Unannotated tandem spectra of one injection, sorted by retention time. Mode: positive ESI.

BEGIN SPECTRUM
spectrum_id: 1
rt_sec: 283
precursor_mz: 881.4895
 Peak m/z       int
-------------------
  180.103         3
  303.168         7
  464.221         4
  466.233         9
  587.286         8
  588.285         3
  589.300        23
  590.300        11
  591.316        20
  592.321         8
  593.334        10
  631.309         7
  632.319         3
  633.328         9
  634.338         5
  756.399        12
  757.399         7
  758.412         6
  759.417         6
  760.421         4
  879.465        30
  881.477       100
END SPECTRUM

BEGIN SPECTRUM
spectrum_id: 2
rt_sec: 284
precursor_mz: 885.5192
 Peak m/z       int
-------------------
  180.101         6
  303.170         4
  466.231         6
  467.246         3
  468.241         8
  589.318         3
  590.310         3
  591.314        12
  592.323         6
  593.333        13
  594.311         3
  633.334         6
  635.342         4
  637.282         3
  757.386         3
  758.408         9
  759.410         8
  760.424        11
  761.432         7
  881.479        20
  882.486        29
  883.500       100
END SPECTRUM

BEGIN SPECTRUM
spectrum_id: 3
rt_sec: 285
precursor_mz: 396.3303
 Peak m/z       int
-------------------
   67.055         1
   81.070         1
   95.088         1
   98.097         5
  105.070         1
  131.088         1
  133.101         1
  135.081         1
  143.089         1
  145.100         1
  147.079         1
  157.100         1
  164.144         1
  165.149         1
  166.160         1
  171.116         1
  175.076         1
  175.111         2
  180.102         1
  181.102         1
  360.265         1
  396.327       100
END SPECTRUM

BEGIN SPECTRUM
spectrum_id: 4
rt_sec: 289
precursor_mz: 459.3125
 Peak m/z       int
-------------------
   81.070         5
  119.085         4
  130.067        11
  147.119         7
  164.072         5
  166.086         4
  169.101         4
  180.105         7
  185.131         5
  224.158         5
  229.135         5
  237.059         5
  246.138         4
  273.124         4
  289.219         4
  319.216         4
  333.147         7
  335.192         4
  456.286         7
  457.249         4
  457.282         6
  459.308       100
END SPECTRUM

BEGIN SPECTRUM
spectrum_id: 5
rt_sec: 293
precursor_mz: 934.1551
 Peak m/z       int
-------------------
   70.065         6
   86.096         5
  116.071       100
  117.074         4
  136.078         5
  137.075         3
  147.110         3
  229.153        15
  230.160         6
  237.121        17
  238.123         4
  265.125         8
  352.150         3
  898.763         3
  905.407         3
  905.651         3
  905.873         4
  929.399         3
  929.628         5
  929.877         3
  932.444         3
  934.156        83
END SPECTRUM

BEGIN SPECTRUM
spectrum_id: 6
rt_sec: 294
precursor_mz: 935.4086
 Peak m/z       int
-------------------
   70.064         2
   86.096         9
  116.070       100
  117.073         7
  136.076         3
  147.114         8
  180.098         2
  229.156        17
  237.125        23
  238.129         3
  265.117        12
  900.315         2
  900.894         3
  905.380         3
  905.878         3
  906.134         4
  929.658         2
  929.897         4
  930.383         2
  933.648        38
  933.897        67
  935.410         5
END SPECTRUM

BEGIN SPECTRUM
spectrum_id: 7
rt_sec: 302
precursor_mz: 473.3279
 Peak m/z       int
-------------------
   71.085         6
   84.080         6
  107.086         8
  109.099         7
  119.086         9
  123.080         8
  130.068         6
  140.104         7
  142.938        14
  149.095         9
  180.101         7
  187.151         6
  199.148        18
  203.143         9
  211.150         7
  229.169         6
  273.219         8
  302.164         7
  411.241         6
  414.337        29
  471.310        14
  473.325       100
END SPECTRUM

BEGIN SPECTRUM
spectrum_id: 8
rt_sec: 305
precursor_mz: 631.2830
 Peak m/z       int
-------------------
  106.066         9
  124.076         6
  180.102        25
  253.130         7
  279.114        11
  283.105         8
  285.162        44
  297.121        11
  298.122         6
  311.146        12
  329.153         7
  349.146         7
  402.192         7
  444.195        51
  445.199        13
  462.200       100
  463.207        29
  531.162         6
  581.284         8
  607.315         7
  613.261        10
  629.331         7
END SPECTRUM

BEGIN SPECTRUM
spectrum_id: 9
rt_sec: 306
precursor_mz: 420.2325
 Peak m/z       int
-------------------
   95.086         7
  123.120         6
  124.076         8
  126.092         6
  130.066        18
  131.082         7
  133.100        10
  145.100         7
  166.087        18
  174.057         5
  180.100        10
  183.116         7
  227.181         8
  235.127         6
  256.216         8
  294.133         5
  295.146       100
  296.148        26
  298.142         6
  331.214         6
  386.071         5
  417.353         6
END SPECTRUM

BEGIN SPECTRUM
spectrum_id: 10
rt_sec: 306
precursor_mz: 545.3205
 Peak m/z       int
-------------------
  109.104         7
  126.089         6
  162.113       100
  163.115        20
  180.102         8
  185.131         5
  255.150         6
  257.160         6
  300.179         8
  301.098         7
  301.155         7
  339.177         5
  355.212         5
  373.247         6
  381.187         8
  421.232         8
  422.245        27
  423.252         8
  424.261         7
  483.216        14
  543.246         8
  543.318        14
END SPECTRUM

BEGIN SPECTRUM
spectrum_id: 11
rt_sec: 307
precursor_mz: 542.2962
 Peak m/z       int
-------------------
  103.038         6
  119.084         5
  130.085         5
  133.103         5
  138.091         6
  157.105         5
  162.114       100
  166.087         6
  175.114         5
  175.145         5
  203.180         5
  215.147         5
  339.180         7
  346.949         5
  351.190         5
  381.181         7
  420.224         6
  421.245         8
  483.211         5
  484.210         7
  523.264         5
  525.310         6
END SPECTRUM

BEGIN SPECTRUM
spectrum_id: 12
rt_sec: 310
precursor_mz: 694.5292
 Peak m/z       int
-------------------
   84.082        15
  180.106         9
  197.166        25
  199.182        11
  227.178        22
  337.266         9
  340.259        13
  341.261        10
  355.273        18
  359.220       100
  360.228        16
  423.344         8
  440.364        15
  453.343        19
  468.351        16
  469.354        10
  553.446        22
  581.279        10
  581.443        35
  666.521        12
  667.527        11
  694.526        69
END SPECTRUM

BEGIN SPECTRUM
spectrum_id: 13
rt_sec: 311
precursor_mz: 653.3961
 Peak m/z       int
-------------------
   98.107         3
  126.090         5
  134.096         2
  168.104         4
  176.109         5
  192.102         4
  194.122         3
  218.123         4
  234.114        28
  235.118         4
  236.129       100
  237.132        17
  238.110         4
  238.136         2
  239.116         2
  301.151         3
  344.171         3
  359.194        13
  360.203         3
  361.211        44
  362.219         6
  595.335         3
END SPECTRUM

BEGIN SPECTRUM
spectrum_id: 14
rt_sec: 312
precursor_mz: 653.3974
 Peak m/z       int
-------------------
  126.088         2
  176.107         3
  177.114         2
  180.103         3
  192.100         3
  194.115         2
  218.117         4
  234.114        29
  235.120         2
  236.128       100
  237.133        14
  238.108         4
  291.171         2
  293.183         2
  359.200         9
  360.201         2
  361.209        29
  362.216         4
  543.274         2
  595.363         5
  596.347         2
  636.393         2
END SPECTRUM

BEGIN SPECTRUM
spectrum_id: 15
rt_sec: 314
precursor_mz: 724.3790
 Peak m/z       int
-------------------
   86.096         8
  123.081         9
  180.102        15
  344.164         9
  416.251         6
  468.252         8
  538.241         8
  540.284         7
  541.284        16
  564.249         7
  566.459         7
  581.276         7
  584.307         8
  593.335        12
  597.268        11
  599.288       100
  600.289        21
  601.296        22
  633.193         6
  709.406         7
  721.190        11
  722.195        10
END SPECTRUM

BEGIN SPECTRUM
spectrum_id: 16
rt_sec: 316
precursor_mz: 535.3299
 Peak m/z       int
-------------------
  124.077         6
  127.075         5
  158.093        10
  183.119         5
  203.139         5
  214.922         6
  219.139         5
  273.190         6
  281.174         7
  295.120         6
  305.087         5
  324.273         7
  432.203         5
  465.234        10
  487.931         6
  515.284         7
  515.392         5
  517.303        14
  518.322         7
  519.154         5
  533.313        16
  533.407       100
END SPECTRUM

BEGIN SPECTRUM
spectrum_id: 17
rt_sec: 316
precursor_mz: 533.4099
 Peak m/z       int
-------------------
   82.068         5
  158.090         5
  166.087         6
  173.133         5
  215.142         5
  235.140         6
  261.146         6
  313.132         8
  323.272         5
  335.249         7
  347.187         6
  461.057         6
  470.280         5
  473.292         8
  489.245         5
  490.284         5
  515.301         8
  517.279         7
  531.246         6
  531.317        11
  531.364        15
  533.405       100
END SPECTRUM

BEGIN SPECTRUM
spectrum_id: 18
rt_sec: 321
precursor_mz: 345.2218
 Peak m/z       int
-------------------
   91.055         8
  146.060        47
  147.058        30
  160.063        17
  161.071        18
  162.056        10
  170.061        26
  172.038        11
  184.076        32
  185.075        14
  186.082         9
  187.087        15
  198.090        14
  199.087        14
  201.066        13
  206.070        13
  216.064         9
  219.078        17
  284.200        50
  285.197       100
  286.203        17
  345.219        11
END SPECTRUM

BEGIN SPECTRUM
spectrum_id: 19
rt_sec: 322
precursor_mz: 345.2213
 Peak m/z       int
-------------------
  123.054         9
  146.060        56
  147.057        22
  161.071        21
  162.055        18
  170.061        12
  184.076        47
  185.074        10
  187.087        11
  198.093        13
  199.087        13
  201.068        10
  202.086         7
  205.061        11
  206.067        11
  216.066        18
  219.077        22
  220.081         7
  284.202        44
  285.198       100
  286.201        14
  345.216        14
END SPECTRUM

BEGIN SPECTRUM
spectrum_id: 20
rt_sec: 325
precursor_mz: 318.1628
 Peak m/z       int
-------------------
   83.086         3
  120.083         4
  124.076         6
  138.091         3
  149.135         5
  162.094         3
  166.083         3
  180.102       100
  181.105        11
  204.030         3
  206.050        18
  224.061        20
  225.062         3
  228.051         3
  234.107         4
  241.051         5
  242.069        13
  305.156         3
END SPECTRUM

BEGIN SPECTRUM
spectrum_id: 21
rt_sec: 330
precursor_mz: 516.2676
 Peak m/z       int
-------------------
   93.070         3
  144.103         4
  169.103         3
  177.169         3
  180.104         3
  217.117         4
  277.142         5
  304.144         3
  427.226         3
  429.231        25
  429.299         3
  430.233         5
  431.240         3
  447.244        25
  448.251        12
  449.257         4
  465.254       100
  466.257        32
  467.256         8
  493.257         4
  499.302         3
  501.318         3
END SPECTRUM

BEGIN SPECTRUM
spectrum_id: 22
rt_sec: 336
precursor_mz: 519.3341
 Peak m/z       int
-------------------
  395.225        20
  396.234        13
  413.238        87
  414.243        18
  415.240         5
  431.246       100
  432.251        17
  433.247         5
  449.257        60
  450.256        18
  451.264         4
  459.274         5
  467.267        22
  468.279         5
  473.302         5
  477.250         4
  491.299         4
  495.260         8
  501.315         8
  516.300         6
  517.317        19
  519.327        44
END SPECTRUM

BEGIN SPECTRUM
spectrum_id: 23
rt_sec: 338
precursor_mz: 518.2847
 Peak m/z       int
-------------------
  109.102         3
  161.090         3
  395.227        20
  396.232         6
  413.238        61
  414.240        13
  415.238         4
  431.247       100
  432.256        13
  433.247         4
  449.257        80
  450.261        25
  451.264         8
  467.268        55
  468.273        15
  469.266         3
  477.257         9
  495.262        19
  496.263         3
  501.328         3
  515.290         4
  516.372         3
END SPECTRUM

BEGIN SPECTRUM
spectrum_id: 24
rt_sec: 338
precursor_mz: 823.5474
 Peak m/z       int
-------------------
  357.279         4
  417.335         5
  431.248         6
  431.307         6
  432.259         6
  433.202         7
  437.263        17
  449.254         5
  467.277         5
  805.545        15
  806.548         5
  807.515         5
  821.531         5
  823.543       100
END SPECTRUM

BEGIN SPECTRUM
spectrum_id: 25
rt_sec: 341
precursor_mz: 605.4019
 Peak m/z       int
-------------------
  309.259        16
  310.256         6
  355.260        28
  356.273         8
  373.273        28
  374.274         8
  391.279        11
  392.247         7
  392.753        13
  393.267         5
  401.255        40
  401.748        12
  402.258         9
  410.257       100
  410.761        57
  411.259        26
  413.269         8
  419.271         8
  578.217         5
  595.216         5
  603.322         6
  603.383         6
END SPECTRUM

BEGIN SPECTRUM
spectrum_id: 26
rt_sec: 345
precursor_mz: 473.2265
 Peak m/z       int
-------------------
  107.087         7
  126.092         9
  133.105         8
  159.113         7
  183.117         6
  205.142         7
  245.159         7
  253.202         8
  293.089         6
  409.251        10
  411.255        10
  427.215        67
  428.223        22
  429.226        10
  433.230        11
  438.216         7
  445.229       100
  446.232        38
  451.233         7
  463.235        23
  464.246        11
  471.306        22
END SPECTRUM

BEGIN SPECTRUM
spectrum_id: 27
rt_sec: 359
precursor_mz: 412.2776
 Peak m/z       int
-------------------
  109.101         4
  121.103         3
  135.116         3
  147.117         3
  149.134         3
  161.132         5
  163.151         4
  175.150         3
  177.164         3
  209.154         3
  215.178         9
  221.155         4
  235.171         3
  243.213         5
  247.171         7
  261.187         6
  275.202         4
  339.270         7
  357.279       100
  358.284        30
  359.286         5
  395.224         4
END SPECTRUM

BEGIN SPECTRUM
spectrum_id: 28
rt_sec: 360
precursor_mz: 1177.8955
 Peak m/z       int
-------------------
  339.269         3
  340.275         1
  357.280        89
  358.283        23
  359.286         3
  375.290        45
  376.294        12
  377.296         2
  393.301         7
  394.303         2
  767.584        10
  768.586         4
  769.588         2
  783.577         2
  784.582         1
  785.593       100
  786.597        51
  787.600        16
  788.606         3
END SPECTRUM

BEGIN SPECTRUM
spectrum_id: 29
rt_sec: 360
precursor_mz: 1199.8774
 Peak m/z       int
-------------------
  357.280         1
  413.268        20
  414.270         5
  415.283        91
  416.287        22
  417.290         3
  433.293        14
  434.297         3
  608.423         3
  608.922         2
  609.424         1
  805.556         5
  806.565         2
  807.575       100
  808.579        49
  809.582        14
  810.587         3
END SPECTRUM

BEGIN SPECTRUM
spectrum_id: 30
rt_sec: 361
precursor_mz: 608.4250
 Peak m/z       int
-------------------
  339.269         4
  357.280       100
  358.282        25
  359.286         5
  402.259         8
  402.764         4
  403.263         5
  410.259        14
  410.761         7
  411.266        20
  411.766         9
  412.268         9
  412.774         6
  421.275         3
  421.783         3
  429.233         3
  447.237         4
  449.258         8
  467.271         3
  599.414         3
  599.916         4
  608.418         7
END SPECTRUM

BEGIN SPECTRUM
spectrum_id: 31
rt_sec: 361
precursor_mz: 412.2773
 Peak m/z       int
-------------------
  107.087         7
  109.101         4
  121.102         5
  135.118         7
  147.119         4
  149.133         6
  161.132         5
  175.149         4
  207.139         5
  215.181        11
  243.210         6
  247.168        11
  261.186         6
  263.200         4
  275.203         5
  337.253         6
  339.268         8
  355.266        14
  356.266         4
  357.280       100
  358.284        27
  359.290         4
END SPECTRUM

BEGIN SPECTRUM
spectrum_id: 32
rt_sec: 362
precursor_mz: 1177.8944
 Peak m/z       int
-------------------
  339.267         2
  355.263         2
  357.280        84
  358.282        21
  359.286         6
  373.277         4
  374.270         2
  375.290        43
  376.296         8
  393.301         7
  394.310         3
  765.565         3
  766.564         2
  767.583        12
  768.586         4
  769.587         2
  783.575        16
  784.583        13
  785.593       100
  786.598        57
  787.599        12
  788.600         2
END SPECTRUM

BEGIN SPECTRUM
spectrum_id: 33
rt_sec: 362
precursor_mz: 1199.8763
 Peak m/z       int
-------------------
  357.284         2
  413.268        75
  414.273        21
  415.283        91
  416.285        23
  417.284         2
  433.293        13
  434.299         3
  608.415         1
  608.922         1
  805.557        12
  806.560         7
  807.575       100
  807.718         1
  808.577        54
  809.580        18
  810.594         2
  812.059         1
END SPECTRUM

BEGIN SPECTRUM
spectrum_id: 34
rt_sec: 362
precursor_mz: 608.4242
 Peak m/z       int
-------------------
  135.116         4
  321.253         4
  339.266         8
  355.262         5
  357.279       100
  358.285        22
  359.287         3
  373.280         3
  375.288         3
  401.250         3
  402.263        11
  403.769         3
  410.258        36
  410.761        15
  411.265        29
  411.767        15
  412.274        10
  413.274         3
  431.246         3
  447.241        15
  449.257         4
  608.417         5
END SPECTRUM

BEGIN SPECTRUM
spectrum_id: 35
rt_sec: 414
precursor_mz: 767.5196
 Peak m/z       int
-------------------
  355.271         3
  767.514       100
END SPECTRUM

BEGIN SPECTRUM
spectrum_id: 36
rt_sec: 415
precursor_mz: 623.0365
 Peak m/z       int
-------------------
  125.992         5
  331.952        10
  333.953         6
  351.961         6
  353.961         4
  373.964         5
  393.972        18
  413.976        13
  415.972        13
  455.990        18
  457.982         4
  475.995        21
  477.990        43
  478.985         4
  540.007       100
  541.008        15
  558.018        36
  623.032       100
END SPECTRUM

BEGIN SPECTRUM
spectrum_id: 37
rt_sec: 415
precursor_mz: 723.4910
 Peak m/z       int
-------------------
  123.116        10
  203.103         5
  312.149         4
  514.246         4
  723.487       100
END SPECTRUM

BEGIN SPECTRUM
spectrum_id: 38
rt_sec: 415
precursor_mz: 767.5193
 Peak m/z       int
-------------------
  195.139         5
  203.182         6
  289.219         7
  359.293        16
  371.297        18
  399.293        13
  400.295         5
  415.268         5
  451.277         4
  627.370         4
  755.527         4
  756.551         5
  765.466         7
  767.510       100
END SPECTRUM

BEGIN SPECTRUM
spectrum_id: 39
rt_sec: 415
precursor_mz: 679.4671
 Peak m/z       int
-------------------
   81.070         7
  163.145         6
  301.146         9
  329.159         6
  359.296         8
  403.283         7
  415.250        14
  429.717         6
  587.193         6
  677.240         6
  677.382        10
  679.461       100
END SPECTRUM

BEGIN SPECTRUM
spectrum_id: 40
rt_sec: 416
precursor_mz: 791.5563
 Peak m/z       int
-------------------
  149.135         2
  341.286         2
  357.278         2
  359.297         6
  360.297         2
  397.242         2
  399.286         1
  415.254        18
  416.253         5
  433.264        50
  434.268        11
  435.266         2
  451.274       100
  452.277        28
  453.275         4
  455.265         3
  456.281         2
  469.281         1
  755.526         3
  756.534         1
  773.541         2
  791.551        79
END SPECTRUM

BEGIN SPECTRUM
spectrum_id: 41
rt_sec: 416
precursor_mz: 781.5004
 Peak m/z       int
-------------------
  123.084        11
  177.163        14
  277.221        12
  323.274        14
  357.275        15
  359.296        20
  360.299        32
  371.296       100
  372.297        13
  399.294        69
  400.293        93
  401.294        71
  402.291        19
  497.360        14
  605.414        11
  613.401        13
  772.507        16
END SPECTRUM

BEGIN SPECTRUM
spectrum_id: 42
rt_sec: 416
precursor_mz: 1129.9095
 Peak m/z       int
-------------------
  169.122         1
  237.186         1
  323.274         1
  341.284         8
  342.289         2
  359.295       100
  360.298        26
  361.302         3
  699.571         2
  700.575         1
  717.581         2
  718.583         1
  735.594         6
  736.597         3
  753.603        11
  754.606         6
  755.607         2
END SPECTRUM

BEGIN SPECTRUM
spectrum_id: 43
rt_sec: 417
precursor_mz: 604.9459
 Peak m/z       int
-------------------
   83.086        13
  137.133         5
  149.133         9
  163.148         6
  177.164         5
  181.124         4
  195.138         5
  223.170         4
  245.229         4
  249.183         5
  263.202         8
  341.287         8
  357.279        20
  358.286         6
  359.295       100
  360.301        33
  397.245         7
  415.253        24
  433.264        16
  434.264         6
  451.274         8
  557.909         4
END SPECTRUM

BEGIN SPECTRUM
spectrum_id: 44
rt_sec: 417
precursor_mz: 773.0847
 Peak m/z       int
-------------------
  341.284         1
  357.279         2
  359.296        16
  360.297         5
  394.334         3
  399.288       100
  400.291        18
  401.297         2
  557.413         2
  566.917         1
  736.553         2
  755.524         5
  756.533         1
  757.531         2
END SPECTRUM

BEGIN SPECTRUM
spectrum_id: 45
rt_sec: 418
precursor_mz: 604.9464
 Peak m/z       int
-------------------
   83.085        17
  109.100         7
  123.118         7
  149.131         9
  150.132         5
  163.148         8
  177.165         8
  195.139        13
  235.170         6
  245.230         6
  263.200        18
  341.292         7
  357.283        11
  358.279         9
  359.296       100
  360.297        36
  361.312         6
  397.239         7
  415.252        22
  433.259        12
  434.264         7
  603.390         6
END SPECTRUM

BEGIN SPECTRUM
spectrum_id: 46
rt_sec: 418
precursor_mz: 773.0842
 Peak m/z       int
-------------------
  195.139         1
  263.206         1
  341.281         2
  357.282         2
  358.280         1
  359.293        11
  360.299         4
  361.304         2
  394.330         3
  399.286       100
  400.291        17
  401.304         2
  557.418         2
  557.916         2
  558.412         2
  566.421         2
  736.561         1
  752.454         1
  755.523         4
  756.534         3
  757.548         1
  771.478         2
END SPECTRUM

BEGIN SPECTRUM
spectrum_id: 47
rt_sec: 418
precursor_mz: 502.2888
 Peak m/z       int
-------------------
  213.159         1
  397.243        39
  398.248         6
  399.239         2
  415.252        65
  416.257        21
  417.250         2
  433.263        85
  434.268        25
  435.267         6
  437.258         3
  451.274       100
  452.276        39
  453.279         5
  454.273         2
  455.274         2
  469.283         3
  474.292         3
  485.317         2
  499.342         2
  499.378         3
  500.353         3
END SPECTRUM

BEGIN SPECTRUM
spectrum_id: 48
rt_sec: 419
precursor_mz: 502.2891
 Peak m/z       int
-------------------
  315.101         2
  397.244        30
  398.246        11
  399.244         3
  404.317         2
  415.252        75
  416.255        22
  417.260         4
  433.262       100
  434.268        26
  435.266         6
  451.273        99
  452.277        28
  453.282         4
  458.330         2
  469.282         4
  470.284         2
  474.291         2
  485.356         2
  499.349         4
  499.373         6
  500.378         5
END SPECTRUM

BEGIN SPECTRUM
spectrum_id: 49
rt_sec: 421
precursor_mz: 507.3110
 Peak m/z       int
-------------------
   99.080        23
  133.082        25
  149.132        29
  306.097        23
  328.234        24
  371.251        24
  375.331        24
  381.276        25
  435.269        22
  487.342        22
  504.350        34
  505.318       100
END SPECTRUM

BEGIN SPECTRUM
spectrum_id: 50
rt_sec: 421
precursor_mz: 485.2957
 Peak m/z       int
-------------------
   95.050         4
  123.085         5
  335.196         4
  371.968         4
  405.495         4
  482.285         4
  482.780         4
  483.230         5
  485.291       100
END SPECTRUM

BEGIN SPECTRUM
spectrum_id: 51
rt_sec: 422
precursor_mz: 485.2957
 Peak m/z       int
-------------------
  181.086         5
  483.250         7
  483.283         6
  485.289       100
END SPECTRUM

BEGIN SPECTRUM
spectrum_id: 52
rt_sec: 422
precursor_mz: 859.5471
 Peak m/z       int
-------------------
  522.194         5
  859.537       100
END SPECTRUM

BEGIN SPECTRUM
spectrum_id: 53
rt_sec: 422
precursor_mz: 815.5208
 Peak m/z       int
-------------------
  166.096         3
  641.434         3
  813.420         4
  813.493         4
  815.513       100
END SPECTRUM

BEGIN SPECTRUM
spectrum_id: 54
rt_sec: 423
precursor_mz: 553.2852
 Peak m/z       int
-------------------
  211.073         3
  277.142         3
  421.209         3
  453.269         5
  465.235         4
  481.265         4
  509.264         7
  525.288        11
  535.269         4
  551.338         6
  553.281       100
END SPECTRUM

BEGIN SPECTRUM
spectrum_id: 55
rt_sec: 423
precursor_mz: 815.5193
 Peak m/z       int
-------------------
  265.104         2
  443.354         3
  704.040         2
  815.515       100
END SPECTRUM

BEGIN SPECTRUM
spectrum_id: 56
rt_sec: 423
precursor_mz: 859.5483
 Peak m/z       int
-------------------
  423.182         3
  455.320         4
  859.538       100
END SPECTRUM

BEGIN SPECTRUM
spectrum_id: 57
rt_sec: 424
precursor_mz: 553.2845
 Peak m/z       int
-------------------
   95.087         4
  109.103         3
  180.105         3
  247.203         4
  413.235         3
  419.255         8
  431.235         3
  449.266         3
  455.322         2
  467.042         4
  471.191         3
  489.291         5
  509.259         6
  510.264         3
  517.291         3
  525.285        14
  526.291         4
  535.268         3
  550.387         3
  551.220         3
  551.344         7
  553.281       100
END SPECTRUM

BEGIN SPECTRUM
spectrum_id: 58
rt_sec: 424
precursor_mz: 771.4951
 Peak m/z       int
-------------------
  273.224         3
  357.283         4
  397.273        52
  398.277        16
  399.275         6
  771.488       100
END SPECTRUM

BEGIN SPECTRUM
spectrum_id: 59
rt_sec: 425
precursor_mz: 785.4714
 Peak m/z       int
-------------------
  355.262         3
  407.203         3
  431.249         7
  449.257         6
  564.819         3
  715.916         2
  729.487         2
  759.404         3
  785.465       100
END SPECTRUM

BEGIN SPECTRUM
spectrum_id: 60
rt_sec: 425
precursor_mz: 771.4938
 Peak m/z       int
-------------------
  355.279         3
  397.273        14
  398.272         9
  443.726         4
  769.412         3
  771.486       100
END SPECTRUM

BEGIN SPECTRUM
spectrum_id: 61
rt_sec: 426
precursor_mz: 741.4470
 Peak m/z       int
-------------------
  274.095         2
  357.195         2
  704.292         2
  741.439       100
END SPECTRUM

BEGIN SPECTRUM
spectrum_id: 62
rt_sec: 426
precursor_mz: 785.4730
 Peak m/z       int
-------------------
  431.254         5
  567.317         5
  785.467       100
END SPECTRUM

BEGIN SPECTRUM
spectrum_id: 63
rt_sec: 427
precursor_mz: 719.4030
 Peak m/z       int
-------------------
  291.234         5
  357.272         5
  431.246         6
  450.264         5
  560.462         5
  717.398         6
  719.395       100
END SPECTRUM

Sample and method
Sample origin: Homo sapiens
Mass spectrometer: maXis
Preparation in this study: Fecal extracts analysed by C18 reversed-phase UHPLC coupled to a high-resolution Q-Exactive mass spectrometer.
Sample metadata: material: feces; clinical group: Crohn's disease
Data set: IBD Severity Part 2 Human Samples
Repository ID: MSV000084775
